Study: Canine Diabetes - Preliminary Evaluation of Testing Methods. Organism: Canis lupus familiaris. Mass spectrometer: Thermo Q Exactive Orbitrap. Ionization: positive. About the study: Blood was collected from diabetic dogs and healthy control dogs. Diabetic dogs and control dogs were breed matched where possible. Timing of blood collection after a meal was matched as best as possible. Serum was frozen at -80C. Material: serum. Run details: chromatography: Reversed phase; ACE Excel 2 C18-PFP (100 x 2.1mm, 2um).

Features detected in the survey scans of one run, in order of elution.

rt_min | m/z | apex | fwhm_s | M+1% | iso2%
1.56 | 266.074 | 1.8e5 | 3 | - | -
1.56 | 158.117 | 3.4e5 | 4 | 8 | -
1.57 | 116.528 | 1.7e5 | 3 | - | -
1.59 | 167.092 | 7.2e5 | 3 | 7 | -
1.61 | 123.518 | 1.9e5 | 4 | - | -
1.62 | 131.034 | 5.4e5 | 4 | 5 | -
1.62 | 111.092 | 2.5e5 | 3 | - | -
1.64 | 143.118 | 1.1e6 | 7 | 8 | -
1.65 | 118.050 | 3.3e5 | 4 | - | -
1.66 | 155.081 | 3.4e5 | 3 | 9 | -
1.67 | 83.022 | 2.0e5 | 13 | - | -
1.67 | 260.087 | 1.8e5 | 3 | - | -
1.68 | 146.117 | 2.4e5 | 4 | - | -
1.68 | 125.032 | 1.7e5 | 3 | - | -
1.69 | 103.050 | 2.8e5 | 16 | - | -
1.69 | 150.058 | 1.2e6 | 5 | 6 | 5
1.69 | 172.040 | 5.7e5 | 4 | 6 | -
1.69 | 195.116 | 2.0e5 | 5 | 11 | -
1.70 | 162.076 | 1.2e6 | 4 | 6 | -
1.71 | 130.034 | 2.4e5 | 3 | - | -
1.71 | 120.065 | 2.4e5 | 4 | - | -
1.71 | 184.058 | 1.8e5 | 4 | - | -
1.73 | 144.541 | 1.7e5 | 3 | - | -
1.74 | 153.546 | 3.1e5 | 3 | - | -
1.74 | 226.128 | 2.4e5 | 3 | - | -
1.75 | 231.083 | 6.0e5 | 3 | 9 | -
1.76 | 258.108 | 4.1e5 | 4 | - | -
1.76 | 148.096 | 3.4e5 | 4 | - | -
1.76 | 114.066 | 4.7e5 | 26 | - | -
1.76 | 208.063 | 6.2e5 | 3 | 7 | -
1.76 | 261.094 | 4.0e5 | 3 | 8 | -
1.76 | 125.529 | 3.5e5 | 4 | - | -
1.76 | 135.036 | 2.9e5 | 3 | - | -
1.76 | 230.045 | 2.5e5 | 2 | - | -
1.77 | 84.044 | 7.1e5 | 4 | 5 | -
1.77 | 229.974 | 6.5e5 | 4 | 9 | 6
1.77 | 120.536 | 5.4e5 | 3 | - | -
1.77 | 178.541 | 4.9e5 | 2 | 17 | -
1.77 | 214.002 | 4.2e5 | 3 | - | -
1.77 | 146.042 | 3.9e5 | 4 | - | -
